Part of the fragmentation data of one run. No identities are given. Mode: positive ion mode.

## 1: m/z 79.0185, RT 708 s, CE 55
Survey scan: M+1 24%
{"ions": [[51.0531,58],[51.9953,54],[53.0031,77],[53.0395,57],[59.7146,55],[63.9984,58],[65.7218,75],[65.7335,62],[65.7394,72],[65.7429,59],[65.7542,73],[65.7669,54],[68.3760,53],[68.3781,80],[68.3821,63],[71.2308,59],[71.2455,71],[74.1934,70],[74.1958,61],[74.2216,74],[77.4386,66],[79.0220,100]]}

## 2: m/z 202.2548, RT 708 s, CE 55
{"ions": [[70.9243,95],[71.0439,71],[71.0480,72],[91.0543,72],[105.0706,100],[112.0532,65],[113.8968,63],[121.0436,90]]}

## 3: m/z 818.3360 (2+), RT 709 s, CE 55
{"ions": [[169.0286,3],[171.0442,11],[177.0701,1],[178.0778,69],[179.0857,100],[180.0890,14],[189.0547,49],[190.0586,2],[207.0654,10],[212.0707,9],[215.0340,12],[233.0446,6],[238.0501,2],[241.0537,9],[253.0537,6],[255.0329,3],[259.0643,3],[271.0642,6],[273.0434,10],[291.0539,2],[337.1223,4],[393.1123,2]]}

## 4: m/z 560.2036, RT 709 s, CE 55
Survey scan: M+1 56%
{"ions": [[70.0659,2],[72.0815,3],[95.0610,7],[96.0643,3],[112.0874,2],[117.9590,2],[165.0701,10],[169.0060,6],[177.0701,2],[178.0779,100],[179.0855,100],[180.0900,54],[181.0928,27],[182.0963,6],[185.0013,5],[187.0166,7],[205.0271,3],[228.0433,2],[239.0160,3],[268.9903,2],[304.8795,2],[353.0948,6]]}

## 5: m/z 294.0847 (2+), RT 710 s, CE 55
{"ions": [[55.0551,7],[57.0707,10],[67.0550,12],[69.0707,10],[72.0815,12],[81.0706,18],[83.0861,6],[95.0498,10],[95.0860,12],[98.0606,9],[105.0702,6],[109.1015,10],[151.1121,6],[165.0702,13],[178.0779,56],[179.0860,100],[179.1430,6],[180.0890,18],[186.0198,7],[204.0301,12],[205.3697,12],[304.8719,10]]}

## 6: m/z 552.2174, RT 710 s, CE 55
{"ions": [[56.9656,2],[72.0815,2],[169.0287,4],[171.0443,11],[178.0779,99],[179.0860,100],[180.0891,20],[189.0548,58],[190.0585,2],[207.0655,12],[212.0709,9],[215.0342,6],[223.0433,3],[233.0448,4],[241.0537,12],[253.0533,3],[255.0328,3],[259.0645,3],[264.0690,2],[271.0645,2],[273.0434,12],[291.0546,2]]}

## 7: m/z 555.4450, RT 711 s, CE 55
{"ions": [[95.0609,7],[112.0872,3],[178.0778,46],[179.0856,100]]}

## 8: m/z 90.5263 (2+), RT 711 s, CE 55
{"ions": [[65.0394,34],[65.5914,6],[68.2405,8],[72.9379,24],[74.0255,7],[87.0047,39],[87.5064,7],[88.0048,20],[89.0029,8],[96.6223,7],[97.0101,14],[98.0079,7],[98.5124,21],[108.9587,9],[113.9641,100],[115.9644,75],[116.9724,18],[117.9600,21],[131.9742,46],[133.9747,13],[154.9907,12],[158.9862,7]]}

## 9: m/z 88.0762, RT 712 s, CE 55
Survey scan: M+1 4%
{"ions": [[61.0866,1],[70.0658,2],[72.0451,1],[88.0763,100]]}

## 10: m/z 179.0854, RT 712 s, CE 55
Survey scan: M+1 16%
{"ions": [[177.0704,3],[179.0860,100]]}

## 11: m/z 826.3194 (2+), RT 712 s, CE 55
{"ions": [[165.0700,7],[169.0060,5],[177.0705,2],[178.0778,73],[179.0858,100],[180.0890,11],[185.0009,4],[187.0165,10],[189.0547,3],[202.2234,2],[205.0271,4],[228.0430,4],[239.0155,4],[268.9892,2],[269.0259,3],[304.8776,2],[335.0842,5],[352.0995,2],[353.0947,22],[354.0980,3],[387.0826,3],[399.0826,2]]}

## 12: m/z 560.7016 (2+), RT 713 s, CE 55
{"ions": [[117.9592,2],[165.0701,7],[169.0061,6],[177.0705,2],[178.0779,74],[179.0859,100],[180.0894,22],[181.0925,7],[182.0962,2],[185.0009,4],[187.0166,10],[205.0272,4],[228.0432,4],[239.0158,3],[241.0165,1],[269.0264,1],[279.2797,4],[282.2802,2],[335.0848,4],[353.0947,11],[354.0990,3],[387.0840,2]]}

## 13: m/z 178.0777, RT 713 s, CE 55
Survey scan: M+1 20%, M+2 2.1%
{"ions": [[152.0621,1],[176.0622,1],[178.0777,100]]}

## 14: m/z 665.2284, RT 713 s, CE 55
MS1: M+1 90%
{"ions": [[70.9134,1],[88.0401,2],[130.0654,16],[157.0762,28],[158.0603,2],[158.0794,1],[177.0703,2],[178.0779,55],[179.0857,100],[180.0891,9],[203.0819,4],[304.8790,1],[598.2131,1]]}

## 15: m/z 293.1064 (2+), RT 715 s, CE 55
{"ions": [[81.0705,2],[95.0495,2],[95.0860,2],[98.0606,2],[110.0604,5],[177.0696,2],[178.0778,81],[179.0858,100],[180.0891,12],[183.0442,16],[185.0598,8],[201.0549,5],[203.0703,42],[221.0810,15],[226.0865,9],[229.0499,9],[241.0536,7],[247.0598,5],[255.0335,2],[264.2684,2],[273.0434,7],[304.8686,6]]}

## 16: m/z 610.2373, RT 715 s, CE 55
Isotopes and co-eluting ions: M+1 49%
{"ions": [[144.1241,1],[146.0026,2],[152.0625,3],[165.0703,8],[166.0777,1],[167.0856,100],[168.0893,7],[177.0701,4],[178.0780,4],[179.0859,7],[180.0893,2],[190.9219,1],[191.0241,2],[191.0806,1],[195.0806,72],[196.0841,5],[204.2176,1],[205.0761,10],[296.1892,1],[340.8599,1],[450.8027,1],[494.4159,1]]}

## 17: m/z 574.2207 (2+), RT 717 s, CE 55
{"ions": [[84.0813,2],[117.9589,4],[127.9795,2],[152.9747,2],[154.9903,5],[165.0700,7],[170.9852,2],[172.0052,2],[173.0009,9],[178.0778,71],[179.0858,100],[180.0891,12],[183.0215,3],[199.0167,6],[201.0322,17],[219.0424,3],[239.0154,4],[242.0582,2],[268.9898,2],[349.0993,3],[367.1104,9],[368.1133,2]]}

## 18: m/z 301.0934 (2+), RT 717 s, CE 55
{"ions": [[55.0551,7],[56.0503,6],[56.4096,7],[65.6436,7],[71.6049,6],[84.0813,13],[95.0863,9],[105.0703,6],[109.1015,13],[131.0858,18],[133.1014,39],[147.1166,8],[165.0703,15],[165.9774,8],[172.0041,7],[173.1327,12],[178.0779,72],[179.0859,100],[180.0891,17],[192.9968,7],[273.6180,6],[365.9600,7]]}

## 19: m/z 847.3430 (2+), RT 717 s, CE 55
{"ions": [[117.9589,3],[152.9747,2],[154.9904,5],[165.0701,7],[170.9854,2],[173.0009,6],[177.0703,2],[178.0779,78],[179.0858,100],[180.0891,11],[183.0217,3],[199.0166,5],[201.0322,16],[218.0459,2],[219.0427,2],[239.0154,5],[242.0587,2],[269.0251,2],[349.1001,6],[366.1148,2],[367.1105,15],[368.1132,2]]}

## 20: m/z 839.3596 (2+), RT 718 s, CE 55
{"ions": [[165.0342,2],[178.0779,68],[179.0858,100],[180.0891,13],[183.0443,8],[185.0600,8],[201.0549,3],[203.0704,40],[204.0745,2],[211.0393,2],[221.0810,11],[226.0864,7],[229.0498,20],[241.0537,5],[247.0604,9],[252.0658,4],[253.0537,2],[255.0329,2],[259.0644,2],[273.0436,6],[351.1383,7],[352.1413,2]]}

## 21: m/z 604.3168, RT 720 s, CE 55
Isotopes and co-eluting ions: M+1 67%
{"ions": [[58.0660,100],[59.0612,25],[73.0290,5],[86.0971,10],[105.0708,4],[112.9390,3],[114.1090,3],[157.1838,3],[178.0778,26],[178.1848,4],[179.0860,52],[180.0896,7],[194.0967,7],[243.7568,4],[271.1043,3],[274.2396,3],[374.9568,3]]}

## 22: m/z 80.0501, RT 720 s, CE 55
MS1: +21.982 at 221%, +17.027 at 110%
{"ions": [[53.0031,15],[53.0395,6],[54.0347,39],[75.9071,3],[80.0502,100]]}

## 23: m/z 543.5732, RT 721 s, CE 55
{"ions": [[178.0778,60],[179.0854,100],[197.8535,28],[204.1235,90],[214.7907,25],[263.7675,29],[304.8671,66],[304.8841,27],[322.9634,22],[348.9876,23],[394.2857,24],[487.9125,24]]}

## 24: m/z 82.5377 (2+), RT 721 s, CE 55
{"ions": [[53.0031,1],[53.3612,1],[55.0551,3],[56.0503,100],[56.9656,2],[65.5059,1],[65.5238,1],[67.0424,3],[73.8808,1],[80.0584,1]]}

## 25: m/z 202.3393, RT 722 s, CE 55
{"ions": [[65.0958,56],[68.0235,56],[70.9523,66],[87.8928,62],[95.0861,73],[119.0856,91],[121.0433,60],[133.1012,69],[145.0175,56],[147.1171,100],[165.9926,52],[183.2021,49]]}

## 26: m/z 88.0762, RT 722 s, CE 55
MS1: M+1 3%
{"ions": [[70.0658,3],[88.0763,100]]}

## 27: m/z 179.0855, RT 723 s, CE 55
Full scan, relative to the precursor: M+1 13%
{"ions": [[177.0701,2],[179.0859,100]]}

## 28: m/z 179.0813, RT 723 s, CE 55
{"ions": [[152.0623,29],[177.0701,100]]}

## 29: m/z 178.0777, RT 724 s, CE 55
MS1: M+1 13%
{"ions": [[152.0622,1],[176.0623,1],[178.0778,100]]}

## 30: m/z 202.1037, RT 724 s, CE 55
{"ions": [[64.9377,74],[121.0640,84],[130.0653,75],[155.8658,72],[161.0827,100],[190.0684,81]]}

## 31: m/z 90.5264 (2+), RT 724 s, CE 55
{"ions": [[65.0395,14],[72.0453,5],[72.9379,19],[73.9165,5],[87.0047,29],[88.0050,20],[89.0026,7],[95.6133,5],[96.0099,5],[97.0102,14],[98.5126,15],[99.5126,8],[108.9587,7],[113.9641,100],[115.9645,75],[116.9722,23],[117.9599,11],[131.9745,37],[133.9749,17],[135.9702,7],[154.9906,10],[156.9908,9]]}

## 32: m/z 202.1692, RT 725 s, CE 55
{"ions": [[56.9359,67],[57.0014,64],[88.0874,71],[105.0701,85],[119.0857,82],[133.1011,100],[137.8563,63],[155.0022,67],[160.1501,63],[161.0817,80]]}

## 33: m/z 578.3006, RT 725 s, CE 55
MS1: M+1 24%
{"ions": [[60.9549,3],[69.0707,7],[72.0872,2],[86.0971,9],[108.0050,2],[112.0761,4],[165.0704,4],[178.0779,41],[179.0858,100],[180.0892,8],[236.9327,2],[263.2141,3],[277.2408,3],[352.6616,3]]}

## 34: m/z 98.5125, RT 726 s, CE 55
{"ions": [[55.0551,60],[56.0141,34],[56.0504,95],[56.9431,76],[56.9657,82],[57.0456,99],[57.9357,65],[65.8899,34],[70.0660,50],[72.0764,34],[72.9379,100],[81.0456,48],[82.0657,62],[83.0575,38]]}

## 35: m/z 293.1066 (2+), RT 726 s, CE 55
{"ions": [[55.0551,9],[67.0550,6],[69.0706,10],[81.0706,7],[95.0861,7],[96.0450,10],[98.0606,8],[110.0605,45],[124.0760,5],[178.0779,75],[179.0858,100],[180.0889,11],[183.0442,14],[185.0598,8],[201.0548,6],[203.0704,53],[221.0810,17],[226.0865,8],[229.0497,11],[247.0602,6],[264.2689,15],[273.0431,6]]}

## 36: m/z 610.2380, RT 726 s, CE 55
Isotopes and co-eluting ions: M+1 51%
{"ions": [[146.0026,4],[148.0007,3],[148.0183,7],[150.0169,3],[152.0623,4],[165.0697,8],[167.0857,100],[168.0890,6],[173.9978,4],[177.0703,3],[178.0780,9],[179.0863,10],[180.0892,4],[191.0242,8],[193.0224,3],[195.0806,76],[196.0838,4],[203.0745,7],[205.0760,9],[217.0037,3],[259.0176,3],[304.8794,5]]}

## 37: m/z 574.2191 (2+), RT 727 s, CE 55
{"ions": [[84.0814,3],[117.9590,4],[154.9903,5],[165.0700,8],[170.9855,2],[172.0054,2],[173.0011,8],[177.0701,2],[178.0778,71],[179.0858,100],[180.0890,13],[183.0216,2],[199.0166,4],[201.0322,13],[219.0431,2],[239.0158,5],[242.0591,2],[268.9900,2],[269.0263,2],[349.1007,3],[367.1104,8],[368.1156,2]]}

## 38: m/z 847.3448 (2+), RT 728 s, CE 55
{"ions": [[117.9589,3],[154.9903,5],[165.0701,7],[170.9854,2],[173.0010,6],[177.0705,2],[178.0778,74],[179.0857,100],[180.0891,10],[183.0217,3],[199.0165,5],[201.0322,16],[203.0665,2],[219.0429,2],[239.0155,4],[242.0583,2],[268.9893,2],[349.0999,6],[366.1143,2],[367.1106,15],[368.1141,2],[399.0831,2]]}

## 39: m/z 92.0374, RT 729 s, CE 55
{"ions": [[50.0340,9],[52.0191,100],[65.0393,15],[71.0883,10],[89.0027,16]]}

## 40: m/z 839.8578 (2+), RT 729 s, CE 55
{"ions": [[177.0700,2],[178.0779,69],[179.0858,100],[180.0891,14],[183.0443,8],[185.0600,8],[201.0548,2],[203.0705,43],[203.9140,2],[204.0746,2],[221.0811,12],[226.0865,6],[229.0498,20],[241.0538,5],[247.0602,10],[252.0657,4],[253.0538,2],[255.0334,2],[259.0648,2],[271.0646,2],[273.0436,6],[351.1382,7]]}

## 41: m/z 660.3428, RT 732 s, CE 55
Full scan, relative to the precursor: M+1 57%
{"ions": [[54.9575,1],[69.0706,2],[73.9931,1],[84.0814,3],[86.0970,30],[94.0660,1],[103.1234,1],[112.0761,1],[112.0872,1],[114.0664,1],[114.1030,4],[129.1026,3],[178.0779,42],[179.0857,100],[180.0891,7],[304.8741,2],[376.2972,1],[423.0280,1],[471.4404,1]]}

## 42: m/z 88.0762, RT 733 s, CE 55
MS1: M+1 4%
{"ions": [[50.0012,1],[70.0659,2],[70.9794,1],[84.0946,1],[88.0763,100]]}

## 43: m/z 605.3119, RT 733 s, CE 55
{"ions": [[58.0659,24],[59.0612,100],[60.0565,26],[70.9903,10],[71.1003,9],[133.8589,9],[147.0759,10],[153.9828,10],[156.0800,9],[177.1282,11],[178.0780,33],[179.0860,80],[180.0888,14],[240.7709,9],[338.7456,11]]}

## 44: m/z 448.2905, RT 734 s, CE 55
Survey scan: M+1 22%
{"ions": [[57.0707,16],[74.0348,10],[129.0185,100],[130.0228,14],[139.0030,32],[157.0135,21],[178.0780,43],[179.0857,80],[196.1946,11],[304.8764,15],[382.3741,14],[402.3250,12]]}

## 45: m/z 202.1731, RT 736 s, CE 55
{"ions": [[56.9633,41],[68.9979,66],[81.0705,55],[87.0269,60],[93.0705,58],[95.0859,51],[105.0704,78],[107.0861,50],[109.1015,43],[119.0858,100],[129.0185,65],[131.0856,48],[133.1012,68],[147.1175,47]]}

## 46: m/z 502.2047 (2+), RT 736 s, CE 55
{"ions": [[84.0813,1],[86.0970,3],[117.9591,2],[154.9902,2],[160.9534,1],[165.0700,4],[173.0010,3],[178.0778,43],[179.0857,100],[180.0892,4],[191.0858,2],[199.0164,2],[201.0322,5],[239.0145,2],[281.2955,3],[367.1108,2]]}

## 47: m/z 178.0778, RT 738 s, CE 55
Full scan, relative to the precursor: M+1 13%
{"ions": [[152.0621,2],[176.0622,1],[178.0777,100]]}

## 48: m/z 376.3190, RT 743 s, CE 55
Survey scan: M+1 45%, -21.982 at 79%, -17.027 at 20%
{"ions": [[179.0856,63],[205.0809,92],[205.0920,100],[215.8030,47],[259.7581,36],[304.8640,63],[304.8797,54]]}

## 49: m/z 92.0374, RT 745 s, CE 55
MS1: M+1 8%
{"ions": [[52.0190,100],[60.9114,10],[65.0394,99],[66.0428,11],[89.0027,17]]}

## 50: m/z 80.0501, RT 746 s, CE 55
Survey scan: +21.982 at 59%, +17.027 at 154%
{"ions": [[53.0031,9],[53.0394,9],[54.0347,40],[66.0413,3],[77.0546,3],[80.0501,100]]}

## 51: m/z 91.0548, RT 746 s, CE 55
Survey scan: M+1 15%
{"ions": [[51.0119,1],[52.0190,6],[57.9357,3],[63.0677,1],[65.0394,16],[88.0049,4],[91.0548,100]]}

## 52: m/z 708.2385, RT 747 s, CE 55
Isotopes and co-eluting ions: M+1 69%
{"ions": [[70.0295,2],[91.0548,2],[114.0552,1],[165.0701,100],[166.0721,2],[166.0780,5],[167.0860,4],[176.0623,3],[177.0701,6],[178.0784,2],[179.0865,3],[194.0728,7],[195.0807,10],[205.0761,6],[208.2412,1]]}

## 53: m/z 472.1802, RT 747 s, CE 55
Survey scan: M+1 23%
{"ions": [[69.0706,2],[109.0514,1],[134.0463,11],[152.0567,2],[165.0232,6],[167.0260,1],[177.0699,1],[178.0779,66],[179.0858,100],[180.0891,8],[182.0497,47],[183.0533,1],[194.0496,3],[195.0574,1]]}

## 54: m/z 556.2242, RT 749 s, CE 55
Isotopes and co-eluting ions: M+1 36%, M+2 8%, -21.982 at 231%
{"ions": [[57.0707,1],[71.0863,1],[89.0605,2],[95.0609,8],[112.0873,3],[178.0779,64],[179.0858,100],[180.0891,8]]}

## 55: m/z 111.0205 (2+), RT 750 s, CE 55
{"ions": [[55.0551,21],[65.8051,7],[65.8312,8],[68.0503,32],[68.9979,26],[69.0455,32],[69.0707,100],[70.0659,84],[71.2796,9],[73.1234,7],[79.8195,7],[83.0609,10],[88.0049,9],[93.0453,10],[94.0656,12],[97.0100,18],[115.9643,10],[120.6521,7],[127.7098,7],[145.0752,7],[157.9780,7],[207.5187,13]]}

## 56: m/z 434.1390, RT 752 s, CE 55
{"ions": [[55.0551,3],[67.0549,3],[69.0707,3],[81.0706,4],[83.0862,3],[95.0861,3],[120.0812,3],[121.1017,3],[139.0546,3],[165.0700,9],[166.0654,18],[167.0735,12],[168.0572,3],[178.0779,67],[179.0859,100],[180.0891,5],[194.0603,14],[195.0681,85],[196.0717,5],[204.8468,4],[212.0708,11],[304.8780,3]]}

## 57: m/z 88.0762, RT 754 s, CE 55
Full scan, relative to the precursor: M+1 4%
{"ions": [[66.0427,1],[70.0659,5],[75.9536,1],[88.0763,100]]}

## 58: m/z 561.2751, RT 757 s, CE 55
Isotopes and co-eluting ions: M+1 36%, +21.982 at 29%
{"ions": [[67.0549,2],[69.0706,4],[81.0705,1],[86.0971,7],[95.0861,1],[100.1125,5],[112.0759,2],[143.1180,2],[165.0702,1],[177.0701,1],[178.0779,63],[179.0858,100],[180.0890,7],[193.1014,9],[202.9101,2],[304.8799,1]]}

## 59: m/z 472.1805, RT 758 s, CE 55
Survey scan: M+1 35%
{"ions": [[69.0706,3],[134.0464,12],[135.0304,1],[152.0569,2],[164.9847,1],[165.0232,5],[167.0264,2],[178.0779,59],[179.0858,100],[180.0892,7],[182.0497,50],[183.0531,1],[194.0497,3],[304.8716,2],[335.1669,2]]}

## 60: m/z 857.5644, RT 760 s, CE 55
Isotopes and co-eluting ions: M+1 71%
{"ions": [[69.0707,7],[75.0268,3],[77.0425,5],[79.0217,2],[84.0814,4],[86.0970,7],[91.0580,2],[93.0373,9],[95.0165,2],[100.0582,1],[112.0760,4],[114.0733,1],[116.0531,1],[129.1026,2],[178.0779,53],[179.0858,100],[180.0890,5],[247.3029,1],[304.8758,1]]}

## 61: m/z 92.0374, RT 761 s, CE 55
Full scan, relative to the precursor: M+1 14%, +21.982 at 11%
{"ions": [[52.0190,100],[58.0496,10],[59.9312,10],[65.0394,42],[89.0027,23]]}

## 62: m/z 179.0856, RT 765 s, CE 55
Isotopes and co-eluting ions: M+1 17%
{"ions": [[177.0704,3],[179.0860,100]]}

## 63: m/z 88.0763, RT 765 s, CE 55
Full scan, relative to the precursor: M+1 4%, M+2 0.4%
{"ions": [[63.0630,1],[70.0659,4],[74.0772,1],[88.0763,100]]}

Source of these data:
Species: Bacteroides fragilis
Acquired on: Thermo Q-Exactive HF
Study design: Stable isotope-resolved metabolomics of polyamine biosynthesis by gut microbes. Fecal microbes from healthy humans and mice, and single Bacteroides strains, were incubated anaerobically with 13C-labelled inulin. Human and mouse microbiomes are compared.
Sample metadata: strain: ATCC 25285; treatment: 13C-labelled inulin tracer; time: 24 h; method: Fmoc-derivatization-LC-HRMS; material: microbial cells
Project: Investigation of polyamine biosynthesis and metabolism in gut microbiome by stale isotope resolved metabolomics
